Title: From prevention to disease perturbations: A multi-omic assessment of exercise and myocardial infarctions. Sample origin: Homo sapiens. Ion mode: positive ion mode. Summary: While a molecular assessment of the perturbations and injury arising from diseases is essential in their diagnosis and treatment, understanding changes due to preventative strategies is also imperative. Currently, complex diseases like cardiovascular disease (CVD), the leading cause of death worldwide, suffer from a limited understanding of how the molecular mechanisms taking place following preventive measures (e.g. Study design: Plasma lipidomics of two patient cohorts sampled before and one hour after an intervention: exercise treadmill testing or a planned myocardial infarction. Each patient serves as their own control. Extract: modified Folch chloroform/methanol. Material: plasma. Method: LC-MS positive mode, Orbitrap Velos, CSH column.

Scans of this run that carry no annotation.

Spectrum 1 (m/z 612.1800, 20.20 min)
strong (>30%): 357.0673 355.0699 356.0704 221.0842
medium (5-30%): 281.0509 402.9825 283.0482 149.0447 285.0093 223.0807 266.9988 417.0345 287.0064 222.0849 268.9959 147.0654 282.0513 299.0615

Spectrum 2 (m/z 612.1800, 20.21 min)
strong (>30%): 357.0629 355.1039 356.1299
medium (5-30%): 579.1418 373.0803 595.0466
weak (<5%): 221.1178 281.0752 283.0196 371.1290 372.1054 223.0863 282.0392 222.0812 417.0553 267.0285 491.0200 269.0750

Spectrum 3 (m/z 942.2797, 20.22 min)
strong (>30%): 893.2765 431.0634 907.3904 892.5094 432.1540 430.0932
medium (5-30%): 357.0505 429.0777 355.0654 433.1481 356.1245 447.2304 373.0909 359.0887 358.0995 268.9338 341.9871 505.1683

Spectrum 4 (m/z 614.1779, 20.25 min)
strong (>30%): 357.0670 359.0648 358.0672
medium (5-30%): 223.0805 221.0841 356.0698 283.0479 355.0693 287.0063 268.9957 149.0445 404.9790 402.9815 222.0847 281.0506 419.0324 282.0513 301.0585

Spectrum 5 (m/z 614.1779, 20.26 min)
strong (>30%): 357.0905 359.0268 358.0674
medium (5-30%): 356.1354 355.1162 580.9951 597.0789 283.0340 373.0863
weak (<5%): 223.0423 375.0349 221.1587 374.0950 281.0680 222.0765 285.1110 282.0267 268.9462

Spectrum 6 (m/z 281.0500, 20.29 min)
strong (>30%): 263.2168 207.2223 206.1467 204.9593 151.1389
medium (5-30%): 180.2014 267.0445 149.0457 224.9601 265.0746 262.2406 150.0463
weak (<5%): 269.1684 164.0851 246.2869 220.2440 219.2093 221.0734

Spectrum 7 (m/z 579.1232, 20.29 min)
strong (>30%): 221.1921 357.1029 417.1701 355.1707 491.0964 356.2121 223.0965 281.0781 222.1301 283.1215
medium (5-30%): 415.2855 299.0638 416.1403 282.1778 300.9926 560.5673 490.3484 239.0177

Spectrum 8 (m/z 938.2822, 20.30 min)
strong (>30%): 355.0699 237.0790 341.0177 281.0502 266.9985 285.0093
medium (5-30%): 359.0276 299.0605 149.0445 225.0435 223.0641 429.0881 147.0669 207.0330 221.0837
weak (<5%): 598.4955 505.6840 286.7546

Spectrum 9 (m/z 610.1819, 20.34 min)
strong (>30%): 355.0697 221.0842
medium (5-30%): 281.0509 400.9843 285.0094 266.9988 149.0447 415.0364 299.0615 147.0655 239.0948
weak (<5%): 326.9656 418.9948 344.9764 489.0552 225.0425 341.0180 207.0323

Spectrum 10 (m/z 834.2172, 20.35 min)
strong (>30%): 650.5191 146.9816
medium (5-30%): 184.0730 628.5366 649.5157 774.5106
weak (<5%): 341.3046 651.5260 342.3073 490.2425 147.9853 489.2356 627.5325 203.1789 469.2661

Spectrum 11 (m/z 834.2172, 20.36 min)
strong (>30%): 774.5691
medium (5-30%): 775.5128 650.5522 773.6897 817.1213
weak (<5%): 184.0661 651.5257 649.5460 799.0151

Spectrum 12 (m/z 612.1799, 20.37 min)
strong (>30%): 357.0673 355.0698 356.0702 221.0842
medium (5-30%): 281.0508 402.9824 149.0446 223.0808 283.0481 285.0093 266.9988 417.0341 268.9960 287.0062 222.0847 147.0653 299.0615 282.0510

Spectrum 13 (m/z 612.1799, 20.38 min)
strong (>30%): 357.0612 355.0883 356.0825
medium (5-30%): 579.1270 595.0511 281.0456 373.1821
weak (<5%): 221.0857 283.0821 371.1793 282.0305 267.0875 223.0476 491.0336 222.1382 268.9979 372.1499 417.1297

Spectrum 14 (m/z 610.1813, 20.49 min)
strong (>30%): 355.0699 221.0843
medium (5-30%): 281.0511 285.0095 400.9845 266.9989 149.0448 415.0367 299.0616 147.0656 239.0950
weak (<5%): 326.9656 418.9949 344.9762 489.0554 225.0424 207.0323 341.0182

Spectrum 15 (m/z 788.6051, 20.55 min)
strong (>30%): 184.0372
medium (5-30%): 185.0254 186.0967

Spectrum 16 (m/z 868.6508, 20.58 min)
strong (>30%): 810.6283 808.6195 809.5560
medium (5-30%): 868.6393
weak (<5%): 783.6698 502.3032 832.7037 685.5806 506.4882 833.6136 584.3524 530.3987 818.6290 504.3314 834.7458 526.5154 816.6836 603.5251

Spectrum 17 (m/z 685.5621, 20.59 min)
strong (>30%): 626.5514 184.0909
medium (5-30%): 502.5720
weak (<5%): 264.2752 516.5522

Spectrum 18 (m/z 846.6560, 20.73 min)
strong (>30%): 808.6501 184.0231 788.7481
medium (5-30%): 758.1393 787.6785 809.6948 413.3509 684.0519 557.4454 759.0440 624.0075 663.6755 757.1044
weak (<5%): 817.6318 582.4041 683.0895 623.0742 786.5275

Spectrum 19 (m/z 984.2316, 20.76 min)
strong (>30%): 949.1443 933.1602 877.1155
medium (5-30%): 787.1312 808.6512 771.1061 845.1254 859.0710 861.0735
weak (<5%): 876.0738 757.0693 949.8126 947.7025 877.8085 966.4567 809.7802 967.2978 683.0478

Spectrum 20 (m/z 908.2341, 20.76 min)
strong (>30%): 355.0700 281.0510 341.0175
medium (5-30%): 266.9988 285.0096 359.0284 223.0637 299.0616 429.0883 225.0431 502.3293 149.0448 207.0322
weak (<5%): 306.0057 506.3585 147.0655 371.1007 305.0078

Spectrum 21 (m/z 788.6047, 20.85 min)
strong (>30%): 184.0335
medium (5-30%): 184.9973 186.0130
weak (<5%): 526.4507 525.5199

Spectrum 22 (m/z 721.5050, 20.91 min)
strong (>30%): 184.0733
medium (5-30%): 185.0768 186.0775
weak (<5%): 280.2994 146.9817 551.3297 124.9998 187.0816 281.3022 495.2692 607.3903 145.9967 133.0854 598.5590 291.2314

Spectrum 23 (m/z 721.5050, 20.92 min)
strong (>30%): 184.0603
medium (5-30%): 185.0154 663.4603 597.5062 705.3628 598.5840 186.0977
weak (<5%): 479.3339 280.2552 596.4999 661.5355 575.6744 481.3391 480.3576 599.4014 679.4893 283.2186 482.5364

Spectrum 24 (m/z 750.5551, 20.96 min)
strong (>30%): 184.0733
medium (5-30%): 185.0768 186.0776 146.9816
weak (<5%): 626.5195 390.2763 124.9997 604.5389 361.2743 387.2883 95.0854 292.2993

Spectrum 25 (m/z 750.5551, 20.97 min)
strong (>30%): 184.0412 625.5679 626.5419 390.2820
medium (5-30%): 185.0622 707.5569 392.2808 732.6960 364.2749 706.5685
weak (<5%): 651.6171 609.5906 361.3651 663.5621 387.3290 603.5679 186.0837 652.5980

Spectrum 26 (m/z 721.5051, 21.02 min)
strong (>30%): 184.0733 185.0768
medium (5-30%): 186.0777
weak (<5%): 187.0810 124.9997 302.0209 319.3635 679.2250 294.8566 131.1241 524.5146 230.8818

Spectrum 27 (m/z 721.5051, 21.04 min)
strong (>30%): 184.1294
medium (5-30%): 185.0566 186.0969
weak (<5%): 703.7036 480.4769 597.6193 481.2877 482.4847 663.6219 479.3273 662.7896 661.6049 595.6702 269.3313 596.8897 675.1863

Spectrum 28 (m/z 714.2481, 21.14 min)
strong (>30%): 237.0496
medium (5-30%): 311.0497 371.0356 354.9805 445.0671 385.0447 207.0406 459.0618
weak (<5%): 378.2619 533.1124 607.1064 429.0558 223.0252 221.0411 337.2295

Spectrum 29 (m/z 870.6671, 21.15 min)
strong (>30%): 812.7126
medium (5-30%): 811.6886 810.6629 184.0783
weak (<5%): 835.7340 834.6888 528.3777 687.6414 550.4432 580.4127 841.1287 719.4872

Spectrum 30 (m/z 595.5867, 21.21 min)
strong (>30%): 537.5714

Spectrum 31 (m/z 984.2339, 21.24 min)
strong (>30%): 877.1802 876.4484 787.1043
medium (5-30%): 771.0967 967.2196 949.1014 835.6204 966.5366 968.0812 834.6794 845.0956 965.9120 933.2099 923.8955 951.1057 353.0776 861.3221
weak (<5%): 355.0781

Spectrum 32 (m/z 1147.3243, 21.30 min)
strong (>30%): 1112.1487 429.0772 355.1570
medium (5-30%): 430.1562 1110.9683 445.0962 503.0421 766.2620 341.0511 372.2040 281.0386 359.0563 266.9532 282.1264 356.0386 926.4526 504.0421
weak (<5%): 325.0186

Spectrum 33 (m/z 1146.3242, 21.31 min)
strong (>30%): 1111.3597 355.1446 429.1065 1110.6702
medium (5-30%): 503.1058 341.1077 281.1210 371.1858 445.0501 1109.8423 651.2199 266.9993 1095.2748 564.9971 429.8874 338.6986
weak (<5%): 815.3839 268.9204

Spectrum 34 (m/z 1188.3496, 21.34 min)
strong (>30%): 769.6945 768.7545 791.3903 1026.0902
medium (5-30%): 789.6332 959.7771 709.5124 1100.1720 1159.8564 744.2675 1170.4055 902.2058 1048.6373 834.7255 825.9901 1011.0914 712.2587 611.7570

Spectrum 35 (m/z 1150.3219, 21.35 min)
strong (>30%): 1115.3726 1114.5841
medium (5-30%): 357.1410 265.2671 1113.3666 343.9595 433.3864 1055.6639 341.2090 431.0420 1099.1477 521.6248 816.8229 430.2812 343.1100 283.1032 355.2117 1133.2438

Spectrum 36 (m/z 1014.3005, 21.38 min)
strong (>30%): 355.0695 237.0790 341.0173 281.0510 357.0673 266.9986 285.0095 356.0696 359.0287 342.0186
medium (5-30%): 299.0625 343.0151 149.0447 225.0438 238.0791 282.0503 221.0841 223.0638

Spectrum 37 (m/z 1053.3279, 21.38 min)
strong (>30%): 954.0789 994.9225 966.1714 996.7853 950.0250
medium (5-30%): 969.7693 832.2333 892.0738 683.9535 1039.6602 974.1884 744.1722

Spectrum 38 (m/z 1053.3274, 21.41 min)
strong (>30%): 637.3981 964.8023 910.8801 756.4448 628.8491 989.8660 794.6799 876.8782 1036.9102 965.4599 877.8223
medium (5-30%): 1033.3866 498.1986 752.2660 874.7775 908.9717 831.0309 757.0929

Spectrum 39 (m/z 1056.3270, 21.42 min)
strong (>30%): 971.7257 968.2355 1037.8883 998.6782 894.9620 984.0458 997.2059
medium (5-30%): 997.8500 1020.7524 1038.5460 778.7096 760.1443 966.1900 417.2006 756.8390 772.4230 834.9252 836.8424

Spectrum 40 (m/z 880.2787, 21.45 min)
strong (>30%): 237.0792
medium (5-30%): 238.0799 239.0759 311.0981 163.0603
weak (<5%): 207.0686 223.0638 313.0952 312.0985 281.0510 207.0318 221.0843

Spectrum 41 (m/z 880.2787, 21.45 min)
strong (>30%): 831.2285 830.5332
medium (5-30%): 237.0517 829.7235 238.0394
weak (<5%): 239.0663 609.2090 608.1691 311.0740 607.1260

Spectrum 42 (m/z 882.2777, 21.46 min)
strong (>30%): 237.0792 239.0760 238.0800
medium (5-30%): 240.0769 163.0604
weak (<5%): 313.0953 311.0981 241.0722 223.0639 207.0685 312.0991 225.0584 209.0649 314.0950 281.0509 165.0569 207.0328 208.0685

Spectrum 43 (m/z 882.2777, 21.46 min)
strong (>30%): 833.2784 832.4212
medium (5-30%): 237.0712 239.0474 831.3790 238.0214
weak (<5%): 611.1624 610.1583 609.2147 240.1047 313.1827

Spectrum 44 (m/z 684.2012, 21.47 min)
strong (>30%): 341.0173 355.0697 221.0842 359.0282 429.0880
medium (5-30%): 342.0178 149.0447 225.0428 281.0508 400.9842 147.0654 207.0322 356.0703 285.0093 266.9990 430.0895 360.0286 239.0947

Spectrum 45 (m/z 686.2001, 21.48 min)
strong (>30%): 343.0154 341.0175 221.0842 342.0179 357.0675 355.0699 361.0258 431.0866 359.0283 149.0447 356.0703
medium (5-30%): 225.0431 360.0285 281.0509 429.0880 147.0655 223.0799 207.0322

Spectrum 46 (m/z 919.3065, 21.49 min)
strong (>30%): 834.6742 831.1288 859.6184 492.4941
medium (5-30%): 833.7014 860.5761 883.0043 861.6075 493.5297 883.7277 858.6387 818.8046 900.3727 503.4371 818.0159 787.6813 533.6730 529.2554

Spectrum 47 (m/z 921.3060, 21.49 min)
strong (>30%): 833.2240 905.1476 861.5889 519.4706 518.5479 698.3961 884.7681 722.6682 535.2405 835.9343
medium (5-30%): 818.7659 817.2364 903.7835 669.8903 750.4715 862.7260 341.2037 820.7119

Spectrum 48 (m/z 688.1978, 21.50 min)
strong (>30%): 343.0151 342.0176 344.0154 357.0669 221.0843 341.0171 361.0257 149.0446
medium (5-30%): 356.0699 431.0867 223.0801 358.0678 355.0697 360.0283 432.0861 345.0132 222.0848 362.0260

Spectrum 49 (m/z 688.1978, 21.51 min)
strong (>30%): 431.0971 432.0689 433.0398 430.1302
medium (5-30%): 357.0775 429.1210 343.0137 358.0685 356.0614 355.0714 359.0791 344.0115 342.0091 341.0257
weak (<5%): 344.9936 223.1396 221.1137 448.0707

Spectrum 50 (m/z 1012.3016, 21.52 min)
strong (>30%): 355.0697 237.0792 341.0175 281.0508 285.0095 266.9988 359.0286
medium (5-30%): 299.0616 149.0444 225.0426 221.0841 429.0856 147.0654 223.0638 207.0317 415.0349
weak (<5%): 326.9647 371.1005

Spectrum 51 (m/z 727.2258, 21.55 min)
strong (>30%): 683.5129 710.6415
medium (5-30%): 684.5424 676.3600 648.5512 698.6627 551.7496 709.6801 665.6178 682.5292 544.8094 700.6786 579.8043 414.1215 585.7748 691.5157
weak (<5%): 237.1994 386.1567

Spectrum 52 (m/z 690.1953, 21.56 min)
strong (>30%): 343.0150 344.0152 345.0125 357.0664 223.0804 359.0649 361.0258 358.0677 363.0232 342.0175 362.0258 149.0448 221.0840 346.0138
medium (5-30%): 433.0857 227.0392 432.0862 222.0843

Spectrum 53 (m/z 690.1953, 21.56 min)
strong (>30%): 433.0699 432.1082 434.0515 431.1119
medium (5-30%): 435.0541 359.0603 358.0628 357.0638 430.1674 343.0190 345.0180 344.0243 360.0334 356.0928 429.1202 361.0444
weak (<5%): 342.0104 346.1226

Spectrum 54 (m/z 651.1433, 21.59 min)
strong (>30%): 489.1149 221.0877 355.0688 579.6255 633.5988 429.0632 341.3278 295.2084
medium (5-30%): 563.1363 561.8488 283.3249 362.3341 418.9790 340.3661 590.7485 607.2451 415.2309 281.1174

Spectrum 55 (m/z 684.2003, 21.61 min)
strong (>30%): 341.0176 355.0700 359.0284 221.0843 429.0883
medium (5-30%): 149.0448 225.0429 281.0510 400.9845 207.0324 147.0656 285.0095 266.9990 239.0949 299.0616 475.0026 223.0634
weak (<5%): 418.9946

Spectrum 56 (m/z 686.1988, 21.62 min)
strong (>30%): 341.0173 343.0150 342.0180 221.0842 357.0674 355.0699 359.0282 361.0257 431.0865 149.0447 356.0701
medium (5-30%): 225.0429 360.0289 281.0506 429.0878 147.0655 430.0888 222.0848

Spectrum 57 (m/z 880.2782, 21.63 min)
strong (>30%): 237.0791
medium (5-30%): 238.0797 239.0757
weak (<5%): 163.0601 311.0982 223.0636 207.0687 313.0939 312.0981 281.0501 221.0831 207.0296

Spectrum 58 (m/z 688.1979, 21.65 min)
strong (>30%): 343.0150 357.0674 342.0177 344.0153 361.0258 221.0842 341.0169 345.0138 149.0447
medium (5-30%): 223.0800 431.0870 358.0674 356.0702 222.0848 432.0867 362.0265 360.0285 225.0435

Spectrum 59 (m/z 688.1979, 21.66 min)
strong (>30%): 431.0973 433.0704 432.0940 430.1135
medium (5-30%): 357.0335 429.1059 343.1186 358.0948 359.1415 356.1042 344.0069 355.0478 345.0277
weak (<5%): 342.0060 341.1020 447.2576 449.2187 448.2535

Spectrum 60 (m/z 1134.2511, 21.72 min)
strong (>30%): 1010.0983 1100.1161 786.7839 810.5328 1082.1702 1047.0258 850.8845 1002.6829 906.1178 1086.3915 1031.6794 700.8539 655.9327
medium (5-30%): 1005.6943 1099.0295 811.7128 796.5015 1090.9316

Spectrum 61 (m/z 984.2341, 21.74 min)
strong (>30%): 355.0698 341.0170 281.0510 356.0703 266.9988 285.0095 357.0668
medium (5-30%): 299.0608 359.0284 343.0146 282.0510 223.0634 342.0181 149.0446 225.0432 283.0485 360.0269 147.0653

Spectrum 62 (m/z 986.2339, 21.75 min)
strong (>30%): 935.0861 951.1606 879.2059 447.1349 357.0876 373.1912 810.6472 266.9693 354.9821 969.3425 371.1527 878.5373 372.0900
medium (5-30%): 282.0300 341.0477 431.1362 448.1971 282.9947

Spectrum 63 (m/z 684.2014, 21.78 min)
strong (>30%): 341.0176 355.0700 359.0284 221.0843 429.0883
medium (5-30%): 149.0448 281.0511 225.0429 400.9845 147.0656 207.0325 285.0096 266.9989 239.0949 299.0614 475.0032 223.0636
weak (<5%): 415.0366

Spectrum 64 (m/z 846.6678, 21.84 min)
strong (>30%): 788.6419
medium (5-30%): 184.0247 787.7562 758.0305 786.6985
weak (<5%): 683.9833 624.0662 811.7114 810.6735 504.3593 221.1327 757.2093 524.3817 816.4013 817.4474 526.4938 785.5518 759.0416

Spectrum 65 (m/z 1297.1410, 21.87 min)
strong (>30%): 1263.0127
medium (5-30%): 1249.0457 1175.1082 1265.0380
weak (<5%): 1174.2147 1248.2697 1161.0134 1191.1820 1263.9069 1208.1589 1281.0221 1261.3987 1087.1213 1173.3726

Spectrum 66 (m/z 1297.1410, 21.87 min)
strong (>30%): 1262.0525
medium (5-30%): 1248.0977 1174.0852 1264.1598 1263.5457
weak (<5%): 1160.0619 1173.1743 1190.1815 1247.1663 1207.0256 1280.3185

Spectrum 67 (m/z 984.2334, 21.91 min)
strong (>30%): 355.0684 341.0197 668.9467 281.0502 149.0441 266.9991 356.0672 223.0651 299.0574 285.0086 782.6151 359.0310
medium (5-30%): 342.0171 520.8085 101.9049 530.0522 954.0507 367.0368

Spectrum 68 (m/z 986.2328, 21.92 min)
strong (>30%): 879.1456 861.0122
medium (5-30%): 847.1389 863.0927 878.3400 877.2581 759.1440 862.1973 846.2150
weak (<5%): 810.6461 951.2038 969.0836 372.1440 859.2640 845.1168 876.5933 371.2138 758.0255

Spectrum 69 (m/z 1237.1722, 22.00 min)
strong (>30%): 1189.0094 1203.0070 1101.0225
medium (5-30%): 1205.0989 1115.1121 1221.0059 831.4836 1027.0372 832.2425 1100.1586 1204.4371
weak (<5%): 1114.1489 1013.0103 923.5659 1131.1334 833.1273 1026.1732 922.5447

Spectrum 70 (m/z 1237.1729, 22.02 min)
strong (>30%): 1188.0342 1201.9739 1099.9916
medium (5-30%): 1203.9952 1114.0461 830.9564 1025.9971 1099.0239 1220.0657 1202.8147 831.8103
weak (<5%): 1011.9094 1113.1700 1130.1984 1219.3654 1025.1564 1188.9551 892.1564

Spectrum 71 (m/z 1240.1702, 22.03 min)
strong (>30%): 1191.0623 1205.1587 1103.0076 1206.9435
medium (5-30%): 1117.1929 1204.4746 1190.1893 1102.0221 1116.4554 1223.0900 1029.0333
weak (<5%): 1101.1984 1028.1565 1133.1110 1027.2207 832.7850 1132.1917 807.7435

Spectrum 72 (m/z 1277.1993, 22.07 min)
strong (>30%): 1190.1969 1212.1663 834.8284 968.1015 1218.0048 1116.1305 1260.9749 1203.8600 833.7164 1202.0322 860.7413
medium (5-30%): 807.8406 979.2665 1141.1794 976.7838 846.6078 1259.8885 842.7484

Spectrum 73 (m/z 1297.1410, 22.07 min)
strong (>30%): 1262.9779
medium (5-30%): 1265.1254 1249.0623 1175.1528 1280.9347
weak (<5%): 1160.9629 1248.3552 1174.1172 1264.0353 1191.0699 1173.0126 1266.7427 1265.9431 1282.0325

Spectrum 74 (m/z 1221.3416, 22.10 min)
strong (>30%): 1187.2729 1186.5312
medium (5-30%): 429.1115 356.2426 430.2407 1185.6666 357.2105 431.1942 355.1140 281.0748 817.6761 445.1250 502.3727 503.1355 965.2804 505.1186 504.0851 342.0097
